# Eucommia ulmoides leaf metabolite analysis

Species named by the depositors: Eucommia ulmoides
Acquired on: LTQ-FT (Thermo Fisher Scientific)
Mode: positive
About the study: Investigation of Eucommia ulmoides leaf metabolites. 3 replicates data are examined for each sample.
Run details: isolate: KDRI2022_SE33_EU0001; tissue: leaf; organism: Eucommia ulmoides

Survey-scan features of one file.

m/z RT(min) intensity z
522.185 6.46 2.3e4 -
709.227 6.46 1.9e4 1
846.310 6.46 1.7e4 -
1206.436 6.46 1.7e4 1
347.095 6.46 1.7e4 -
365.110 6.49 5.7e4 1
689.212 6.49 4.5e4 1
1065.314 6.49 2.8e4 -
1386.499 6.49 2.5e4 1
1026.373 6.49 2.2e4 -
1031.329 6.49 2.2e4 -
864.320 6.49 1.9e4 -
847.294 6.49 1.8e4 -
851.266 6.49 1.5e4 -
1369.471 6.49 1.5e4 1
1391.455 6.51 1.9e4 -
869.276 6.51 1.7e4 -
1044.354 6.51 1.6e4 -
527.151 6.51 1.3e4 -
1049.339 6.54 6.1e4 -
875.273 6.54 2.0e4 2
704.214 6.57 3.5e4 2
1046.331 6.57 1.9e4 2
533.155 6.60 3.3e4 2
404.107 6.60 1.8e4 -
407.116 6.60 1.5e4 -
234.097 6.64 3.2e4 -
385.124 6.64 2.6e4 -
719.221 6.64 1.6e4 -
554.160 6.64 1.5e4 -
256.079 6.68 1.6e4 -
479.134 6.68 1.6e4 -
299.134 6.72 4.1e4 -
404.108 6.72 3.4e4 -
309.998 6.72 2.7e4 -
242.087 6.72 2.0e4 -
500.139 6.72 1.5e4 -
204.087 6.72 1.4e4 -
329.144 6.75 6.0e4 -
693.243 6.75 5.9e4 1
688.288 6.75 3.6e4 -
321.116 6.75 3.4e4 -
657.282 6.75 2.8e4 -
663.232 6.75 2.6e4 -
291.068 6.75 2.0e4 -
649.253 6.75 1.9e4 -
351.123 6.75 1.4e4 -
384.150 6.75 1.3e4 -
263.016 6.78 4.0e4 -
247.043 6.78 3.7e4 -
619.206 6.78 2.8e4 -
351.118 6.78 2.6e4 -
679.264 6.78 2.5e4 -
307.042 6.78 2.3e4 -
346.163 6.78 2.2e4 -
439.106 6.78 2.1e4 -
355.124 6.78 1.4e4 -
580.154 6.78 1.2e4 -
286.113 6.81 5.1e4 -
633.186 6.81 5.1e4 -
372.150 6.81 4.7e4 -
527.159 6.81 3.6e4 -
522.203 6.81 3.5e4 -
628.230 6.81 3.2e4 -
471.096 6.81 3.0e4 -
377.106 6.81 2.4e4 -
243.098 6.81 2.0e4 -
622.219 6.81 1.9e4 -
677.212 6.81 1.4e4 -
233.063 6.84 6.3e4 -
235.181 6.84 5.1e4 1
308.001 6.84 4.0e4 -
457.117 6.84 3.8e4 -
309.998 6.84 3.7e4 -
380.032 6.84 3.3e4 -
233.059 6.84 2.9e4 -
495.132 6.84 2.6e4 -
1123.679 6.84 2.1e4 1
233.062 6.84 2.1e4 -
810.875 6.84 1.3e4 -
286.108 6.84 1.2e4 -
490.177 6.88 3.2e4 -
330.140 6.88 3.0e4 -
609.272 6.88 2.5e4 1
628.169 6.88 1.8e4 -
249.206 6.88 1.7e4 -
376.035 6.88 1.6e4 -
379.039 6.88 1.2e4 -
321.116 6.91 5.4e4 -
316.160 6.91 4.3e4 -
589.195 6.91 2.2e4 -
624.235 6.94 5.7e4 -
603.199 6.94 3.1e4 -
543.191 6.97 3.5e4 -
539.571 6.97 3.4e4 -
810.401 6.97 3.3e4 -
509.307 7.01 3.8e4 -
309.991 7.01 1.9e4 -
584.178 7.01 1.5e4 -
611.287 7.01 1.5e4 -
543.203 7.04 3.1e4 -
261.094 7.04 1.9e4 -
667.256 7.07 4.7e4 -
640.256 7.07 3.9e4 -
555.204 7.07 3.5e4 -
305.120 7.07 1.4e4 -
261.095 7.10 2.5e4 -
368.189 7.13 4.3e4 -
633.248 7.16 3.4e4 -
369.195 7.16 2.5e4 -
352.168 7.16 1.6e4 -
235.177 7.19 2.8e4 -
961.424 7.19 1.5e4 -
739.280 7.22 2.6e4 1
333.155 7.22 2.1e4 -
701.311 7.22 1.7e4 -
389.121 7.26 6.9e4 1
718.350 7.26 6.3e4 1
373.138 7.26 6.1e4 1
373.143 7.26 5.0e4 1
368.182 7.26 3.5e4 1
351.157 7.26 2.4e4 -
723.270 7.26 2.2e4 1
360.150 7.26 2.2e4 -
715.264 7.26 2.0e4 -
379.039 7.26 1.9e4 1
351.162 7.26 1.8e4 -
394.171 7.26 1.6e4 -
701.291 7.26 1.6e4 -
389.111 7.26 1.5e4 1
380.032 7.32 3.8e4 1
523.134 7.32 2.7e4 -
399.126 7.35 1.7e4 -
529.151 7.35 1.3e4 -
380.032 7.42 3.5e4 -
365.106 7.42 2.7e4 1
261.109 7.45 3.8e4 -
309.998 7.45 3.5e4 -
379.040 7.45 1.4e4 -
271.188 7.45 1.3e4 -
625.276 7.45 1.3e4 -
581.139 7.50 3.2e4 -
235.181 7.52 5.9e4 1
309.998 7.52 3.1e4 -
587.156 7.52 2.0e4 -
407.043 7.52 1.8e4 -
380.032 7.55 3.9e4 -
365.106 7.55 2.4e4 -
368.192 7.57 6.9e4 -
308.001 7.57 4.3e4 -
565.174 7.57 4.0e4 -
235.177 7.57 3.1e4 -
376.029 7.57 2.7e4 -
308.021 7.57 2.0e4 -
249.206 7.57 1.4e4 -
483.100 7.57 1.2e4 -
215.017 7.59 2.2e4 -
423.008 7.59 1.3e4 -
210.061 7.64 2.0e4 -
407.032 7.64 1.5e4 -
579.114 7.64 1.2e4 -
404.035 7.67 2.2e4 -
500.048 7.67 1.3e4 2
215.016 7.70 3.2e4 -
308.021 7.70 2.9e4 -
256.043 7.70 2.3e4 -
807.049 7.70 1.4e4 -
615.011 7.73 1.9e4 -
615.026 7.73 1.5e4 -
230.990 7.73 1.4e4 -
215.013 7.73 1.2e4 -
368.192 7.79 3.8e4 -
621.053 7.79 1.5e4 -
483.100 7.79 1.2e4 -
261.103 7.82 3.2e4 -
407.043 7.87 7.2e4 -
807.064 7.87 4.3e4 -
616.039 7.87 2.1e4 -
377.042 7.87 2.0e4 -
402.088 7.87 1.6e4 -
610.275 7.87 1.3e4 1
365.106 7.90 1.5e4 -
1118.724 7.90 1.3e4 -
453.135 7.93 4.9e4 1
308.001 7.93 4.8e4 1
438.981 7.93 1.5e4 -
261.104 7.95 3.9e4 1
521.209 7.95 2.2e4 -
378.025 7.95 2.2e4 1
557.030 7.95 2.1e4 -
311.995 7.95 1.2e4 -
423.008 7.98 1.8e4 -
283.090 7.98 1.7e4 -
683.110 7.98 1.3e4 -
377.042 8.08 2.3e4 -
235.181 8.17 4.5e4 -
407.043 8.20 4.5e4 -
308.021 8.23 2.1e4 -
377.042 8.23 1.8e4 -
429.026 8.26 2.1e4 1
365.106 8.26 1.4e4 -
351.165 8.29 1.7e4 -
829.045 8.29 1.3e4 -
423.009 8.35 1.8e4 -
309.998 8.48 3.3e4 -
380.032 8.51 2.9e4 -
377.042 8.51 1.8e4 -
309.998 8.56 2.8e4 -
377.042 8.67 1.9e4 -
423.008 8.67 1.3e4 -
235.181 8.69 4.2e4 -
271.188 8.90 1.4e4 -
235.181 8.93 5.8e4 -
380.032 9.01 3.0e4 1
379.039 9.01 1.4e4 -
368.192 9.04 2.3e4 -
309.999 9.12 2.6e4 -
377.042 9.15 1.8e4 -
1123.679 9.20 4.1e4 -
308.001 9.23 3.2e4 1
607.266 9.23 1.5e4 1
380.032 9.26 3.0e4 1
309.999 9.32 2.6e4 1
235.181 9.41 4.6e4 1
624.235 9.61 5.0e4 -
629.191 9.61 4.9e4 -
377.042 9.61 1.6e4 -
314.145 9.64 3.0e4 -
319.100 9.64 2.4e4 -
305.121 9.67 5.1e4 -
305.114 9.67 1.5e4 -
407.032 9.67 1.2e4 -
261.095 9.71 6.6e4 -
615.036 9.71 6.2e4 1
661.114 9.71 6.0e4 1
256.139 9.71 5.9e4 -
235.181 9.71 2.8e4 1
807.064 9.71 2.5e4 -
256.135 9.71 1.9e4 -
261.090 9.71 1.8e4 -
308.021 9.71 1.7e4 -
477.218 9.71 1.7e4 -
705.141 9.71 1.5e4 -
256.137 9.71 1.3e4 -
309.998 9.74 3.1e4 1
368.192 9.74 1.9e4 -
308.001 9.78 3.8e4 -
380.032 9.78 3.2e4 1
379.039 9.78 1.4e4 -
332.127 9.80 1.8e4 -
377.042 9.94 1.8e4 -
373.147 10.03 4.4e4 -
380.032 10.09 2.7e4 -
235.181 10.12 4.8e4 1
271.188 10.12 1.3e4 -
380.032 10.33 2.7e4 -
291.105 10.33 2.6e4 -
368.192 10.33 1.7e4 -
394.171 10.38 1.5e4 -
399.126 10.41 2.0e4 1
394.171 10.47 1.3e4 -
380.032 10.59 2.9e4 1
379.039 10.59 1.3e4 1
235.181 10.62 4.5e4 -
235.181 10.77 4.9e4 -
235.178 10.77 2.2e4 -
379.039 11.03 1.3e4 -
380.032 11.15 2.5e4 -
377.042 11.15 1.6e4 -
311.995 11.15 1.2e4 -
408.150 11.32 1.5e4 -
309.999 11.35 2.2e4 -
373.147 11.44 3.4e4 -
380.032 11.50 3.1e4 1
379.039 11.50 1.3e4 1
408.150 11.53 1.8e4 -
373.147 11.59 3.0e4 -
380.032 11.71 2.6e4 -
494.133 11.71 1.8e4 1
368.192 11.71 1.4e4 -
275.110 11.77 2.9e4 1
377.042 11.80 1.6e4 -
309.998 11.86 3.1e4 1
810.400 11.86 1.9e4 -
319.100 11.97 2.8e4 -
314.145 11.97 2.3e4 -
235.181 12.03 4.1e4 -
235.181 12.14 5.3e4 1
402.137 12.14 1.2e4 -
413.106 12.16 6.4e4 1
408.150 12.16 5.5e4 1
308.001 12.16 3.6e4 -
413.094 12.16 1.3e4 1
271.188 12.16 1.3e4 -
351.165 12.16 1.3e4 -
301.090 12.19 1.7e4 -
377.042 12.27 1.5e4 -
261.095 12.30 1.9e4 -
309.999 12.33 2.3e4 -
235.181 12.36 4.4e4 -
235.178 12.36 2.1e4 -
575.159 12.38 3.3e4 1
570.203 12.38 2.9e4 1
368.192 12.38 2.1e4 1
235.181 12.41 4.7e4 -
532.187 12.41 1.5e4 1
537.143 12.44 1.3e4 1
1123.679 12.56 5.1e4 -
368.192 12.56 2.7e4 1
512.170 12.56 2.7e4 1
376.038 12.69 7.1e4 1
235.181 12.69 5.0e4 -
394.170 12.69 1.6e4 -
539.158 12.69 1.5e4 -
534.203 12.69 1.2e4 -
399.126 12.75 4.5e4 1
377.042 12.78 1.8e4 -
364.160 12.78 1.5e4 -
394.171 12.80 7.1e4 1
235.181 12.80 4.2e4 -
775.264 12.80 1.9e4 1
399.116 12.80 1.8e4 1
271.188 12.80 1.3e4 -
394.160 12.80 1.2e4 -
308.001 12.82 3.6e4 -
371.132 12.88 2.7e4 -
463.215 12.97 1.4e4 -
414.109 12.99 1.6e4 -
557.221 12.99 1.4e4 -
373.113 12.99 1.3e4 -
275.110 13.02 3.1e4 -
601.211 13.02 1.3e4 -
364.160 13.05 3.9e4 1
413.094 13.05 2.5e4 -
665.227 13.05 2.2e4 -
413.101 13.05 2.0e4 -
408.145 13.05 1.4e4 -
270.155 13.05 1.2e4 -
803.223 13.08 4.1e4 -
369.116 13.08 3.0e4 -
373.113 13.08 2.8e4 1
408.139 13.08 2.6e4 1
759.233 13.08 2.4e4 -
798.268 13.08 1.5e4 -
379.039 13.08 1.3e4 -
235.181 13.11 5.4e4 -
374.150 13.11 4.5e4 -
763.265 13.11 4.4e4 1
1124.683 13.11 3.3e4 -
309.998 13.11 3.3e4 -
380.032 13.11 3.1e4 1
275.110 13.11 2.7e4 -
758.309 13.11 1.6e4 -
390.118 13.11 1.5e4 -
741.283 13.11 1.5e4 -
366.176 13.11 1.5e4 -
721.289 13.11 1.4e4 -
311.995 13.11 1.3e4 -
719.274 13.14 1.8e4 1
435.118 13.14 1.7e4 -
389.121 13.14 1.3e4 -
215.573 13.14 1.2e4 -
368.182 13.18 3.5e4 1
701.341 13.23 4.7e4 -
723.323 13.23 2.3e4 -
368.196 13.23 1.6e4 -
625.271 13.23 1.5e4 -
671.201 13.23 1.4e4 -
373.138 13.27 7.1e4 1
718.315 13.27 6.7e4 1
718.338 13.27 6.2e4 -
545.218 13.27 5.9e4 2
373.143 13.27 5.6e4 -
720.297 13.27 5.4e4 2
333.155 13.27 5.2e4 -
370.139 13.27 4.2e4 2
351.157 13.27 4.0e4 1
369.195 13.27 3.6e4 -
351.162 13.27 3.2e4 -
1068.509 13.27 2.3e4 -
526.203 13.27 2.0e4 -
739.280 13.27 1.5e4 -
959.441 13.27 1.5e4 1
749.285 13.31 3.9e4 -
599.302 13.31 2.9e4 -
945.430 13.31 2.7e4 -
394.171 13.31 1.7e4 -
709.292 13.31 1.2e4 -
571.250 13.31 1.2e4 -
245.109 13.36 5.3e4 -
595.248 13.36 5.1e4 1
617.253 13.36 4.6e4 -
335.131 13.36 1.7e4 -
249.144 13.36 1.6e4 -
1125.686 13.36 1.6e4 -
639.235 13.36 1.6e4 -
267.095 13.39 2.1e4 -
811.920 13.39 1.2e4 -
587.209 13.43 1.6e4 -
275.110 13.46 4.4e4 1
